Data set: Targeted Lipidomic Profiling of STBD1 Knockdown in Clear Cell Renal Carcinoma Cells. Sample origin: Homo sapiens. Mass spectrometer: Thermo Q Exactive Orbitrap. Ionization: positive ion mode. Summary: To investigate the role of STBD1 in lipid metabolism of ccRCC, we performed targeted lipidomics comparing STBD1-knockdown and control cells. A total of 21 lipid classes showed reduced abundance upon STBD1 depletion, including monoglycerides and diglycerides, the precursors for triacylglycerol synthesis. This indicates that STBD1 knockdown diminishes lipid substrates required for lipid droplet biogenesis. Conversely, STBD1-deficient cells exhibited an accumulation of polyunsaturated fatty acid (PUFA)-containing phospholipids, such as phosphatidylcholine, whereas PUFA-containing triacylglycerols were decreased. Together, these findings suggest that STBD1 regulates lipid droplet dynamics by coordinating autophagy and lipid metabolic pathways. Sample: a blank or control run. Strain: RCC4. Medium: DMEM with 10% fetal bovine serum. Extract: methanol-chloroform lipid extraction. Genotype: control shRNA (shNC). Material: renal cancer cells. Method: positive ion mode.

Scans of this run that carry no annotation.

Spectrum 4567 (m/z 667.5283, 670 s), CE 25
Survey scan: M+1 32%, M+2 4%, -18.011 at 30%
MZ;INTENSITY
102.1283;550
247.0649;162
382.3687;169
383.3710;244
600.6998;144
667.5286;999

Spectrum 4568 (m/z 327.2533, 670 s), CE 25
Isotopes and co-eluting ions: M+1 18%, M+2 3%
MZ;INTENSITY
83.0861;345
89.0601;940
95.0860;616
127.1117;882
133.0861;414
223.0288;315
268.9620;351
287.9830;359
327.2522;999

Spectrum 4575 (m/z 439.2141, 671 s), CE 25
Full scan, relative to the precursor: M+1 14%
MZ;INTENSITY
88.1128;410
102.1283;999
241.2390;71
294.1802;82

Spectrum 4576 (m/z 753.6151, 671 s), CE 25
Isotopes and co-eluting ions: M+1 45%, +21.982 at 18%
MZ;INTENSITY
86.0969;34
125.0006;18
184.0735;999
380.1192;11
742.2581;12
753.6119;33

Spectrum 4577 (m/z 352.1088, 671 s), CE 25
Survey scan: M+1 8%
MZ;INTENSITY
97.4794;88
97.4859;93
99.5525;61
102.1283;999
146.4073;53
148.7603;47
190.2957;50
290.5481;51

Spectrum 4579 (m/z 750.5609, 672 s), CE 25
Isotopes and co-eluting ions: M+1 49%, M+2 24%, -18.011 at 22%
MZ;INTENSITY
75.9309;46
88.1127;999
160.8064;31
184.0734;68
248.9973;34
274.2461;33
579.9448;117
580.0274;39
664.9967;37
693.9780;32

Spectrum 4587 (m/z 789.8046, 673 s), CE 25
MZ;INTENSITY
86.0971;48
123.0915;12
125.0003;12
184.0735;999
185.0770;127
207.1612;13
225.1708;15
565.6397;15
715.7092;13
789.7977;145

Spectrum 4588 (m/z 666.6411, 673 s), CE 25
MZ;INTENSITY
94.1023;86
102.1283;999
210.9438;95
253.9551;100
306.0318;115
307.8203;92
311.2944;474
382.3673;561
666.6465;676

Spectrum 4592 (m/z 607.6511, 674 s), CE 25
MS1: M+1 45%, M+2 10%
MZ;INTENSITY
86.0607;174
151.9096;6
495.2661;9
522.5977;261
607.6505;999

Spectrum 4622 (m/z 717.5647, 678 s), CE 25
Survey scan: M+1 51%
MZ;INTENSITY
125.1076;146
174.8346;28
195.1003;68
219.0340;31
405.9367;29
475.3401;81
545.4570;45
593.6348;160
674.6899;108
717.5591;999

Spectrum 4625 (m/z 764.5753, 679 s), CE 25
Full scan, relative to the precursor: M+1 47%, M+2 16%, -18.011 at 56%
MZ;INTENSITY
102.1283;999
184.0735;86
213.9669;18
305.7327;20
420.4127;18
467.1380;17
590.3784;19

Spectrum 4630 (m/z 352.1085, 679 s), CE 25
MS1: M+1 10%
MZ;INTENSITY
102.1283;999
144.0076;29
202.9881;34
